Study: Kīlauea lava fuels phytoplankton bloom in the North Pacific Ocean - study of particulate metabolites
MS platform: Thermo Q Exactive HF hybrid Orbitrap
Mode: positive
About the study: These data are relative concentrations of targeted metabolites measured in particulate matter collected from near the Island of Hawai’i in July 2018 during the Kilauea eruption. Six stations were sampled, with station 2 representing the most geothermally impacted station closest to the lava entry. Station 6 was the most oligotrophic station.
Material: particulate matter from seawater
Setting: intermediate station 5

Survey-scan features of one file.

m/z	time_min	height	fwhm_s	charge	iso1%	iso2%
95.0859	8.46	7.6e4	8	-	-	-
183.9884	8.46	5.5e4	22	-	-	-
117.0281	8.46	4.8e4	14	-	-	-
229.1797	8.47	7.8e4	6	-	-	-
102.0258	8.47	6.6e4	12	-	-	-
102.0915	8.47	5.6e4	1	-	-	-
122.5362	8.47	3.9e4	103	-	-	-
250.1776	8.47	1.4e5	7	1	13	-
95.0496	8.48	2.3e5	7	-	-	-
299.2328	8.48	8.3e4	2	-	-	-
109.1015	8.48	5.8e4	9	-	-	-
90.0087	8.48	3.8e4	5	-	-	-
209.0766	8.49	9.0e4	8	-	-	-
268.1542	8.49	4.0e4	12	-	-	-
111.0205	8.51	7.1e5	4	-	-	-
156.9906	8.51	2.7e5	3	-	-	-
102.0916	8.51	6.5e4	4	-	-	-
188.5633	8.52	2.0e5	2	-	-	-
156.9906	8.54	2.4e5	3	-	-	-
209.0766	8.54	9.0e4	2	-	-	-
111.0235	8.54	4.0e4	4	-	-	-
124.0428	8.55	1.2e5	2	-	-	-
276.0147	8.55	1.0e5	6	-	-	-
102.0423	8.55	6.3e4	10	-	-	-
124.0452	8.55	4.3e4	12	-	-	-
181.0477	8.57	1.6e5	26	-	-	-
269.2111	8.57	1.3e5	7	-	-	-
189.6068	8.57	8.3e4	3	-	-	-
209.0597	8.57	4.3e4	3	-	-	-
226.0120	8.57	3.4e4	97	-	-	-
111.0205	8.57	7.4e5	1	-	-	-
95.0496	8.57	2.6e5	1	-	-	-
195.1209	8.57	1.6e5	797	-	-	-
111.1171	8.57	1.2e5	3	-	-	-
235.1328	8.57	4.1e4	5	-	-	-
268.1794	8.57	3.4e4	6	-	-	-
199.1692	8.58	1.8e5	3	-	-	-
342.1588	8.58	4.0e4	3	-	-	-
240.1958	8.58	1.1e5	3	-	-	-
258.2064	8.58	9.8e4	3	-	-	-
102.0916	8.58	7.2e4	3	-	-	-
284.0409	8.58	4.6e4	10	-	-	-
111.5221	8.59	6.7e4	10	-	-	-
251.2005	8.59	3.6e4	6	-	-	-
328.1642	8.59	6.0e4	3	-	-	-
326.2324	8.60	3.6e4	3	-	-	-
209.0767	8.60	1.1e5	7	-	-	-
102.0259	8.60	5.3e4	9	-	-	-
188.5634	8.61	2.8e5	7	-	-	-
102.0916	8.61	8.1e4	2	-	-	-
356.2430	8.61	3.9e4	4	-	-	-
99.0140	8.61	3.8e4	5	-	-	-
112.0374	8.61	3.6e4	20	-	-	-
131.0350	8.62	3.9e4	6	-	-	-
311.1852	8.62	3.8e5	6	1	18	-
271.0027	8.62	6.8e4	8	-	-	-
334.2223	8.62	5.3e4	2	-	-	-
156.9906	8.63	2.7e5	4	-	-	-
317.1957	8.63	1.1e5	2	-	-	-
299.1851	8.63	3.9e4	2	-	-	-
365.1748	8.63	9.7e4	3	-	-	-
203.6043	8.63	6.6e4	3	-	-	-
245.1747	8.64	1.5e5	3	1	14	-
165.9829	8.64	1.0e5	437	-	-	-
169.1586	8.64	3.5e4	2	-	-	-
197.1535	8.64	5.7e4	4	-	-	-
183.0909	8.64	5.4e4	2	-	-	-
227.1641	8.64	4.1e4	3	-	-	-
102.0916	8.65	7.3e4	2	-	-	-
188.5633	8.65	2.6e5	8	-	-	-
111.5221	8.65	6.9e4	8	-	-	-
102.0419	8.65	4.9e4	5	-	-	-
180.0218	8.66	3.8e4	24	-	-	-
331.2478	8.66	6.1e4	3	-	-	-
295.2267	8.66	4.1e4	3	-	-	-
92.5228	8.66	3.6e4	31	-	-	-
108.0811	8.66	3.5e4	35	-	-	-
169.0087	8.68	6.0e4	15	-	-	-
167.0701	8.68	5.1e4	6	-	-	-
218.1570	8.68	4.1e4	20	-	-	-
95.0490	8.68	2.0e5	2	-	-	-
209.0767	8.68	1.1e5	8	-	-	-
102.0916	8.68	6.9e4	4	-	-	-
104.5324	8.68	6.0e4	24	-	-	-
111.0205	8.69	7.2e5	10	-	-	-
101.7687	8.69	3.7e4	6	-	-	-
180.5437	8.69	3.6e4	21	-	-	-
167.5483	8.70	9.2e4	10	-	-	-
343.2955	8.72	1.1e5	4	1	26	-
200.9912	8.72	4.9e4	10	-	-	-
156.9906	8.73	2.4e5	2	-	-	-
183.9885	8.74	5.3e4	21	-	-	-
113.5176	8.74	4.2e4	7	-	-	-
214.9861	8.74	6.8e4	91	-	-	-
166.9908	8.74	6.2e4	139	-	-	-
131.5336	8.75	4.8e5	448	-	-	-
102.0917	8.75	7.8e4	4	-	-	-
222.6025	8.75	6.4e4	16	-	-	-
108.0232	8.75	6.4e4	15	-	-	-
167.0701	8.75	6.1e4	2	-	-	-
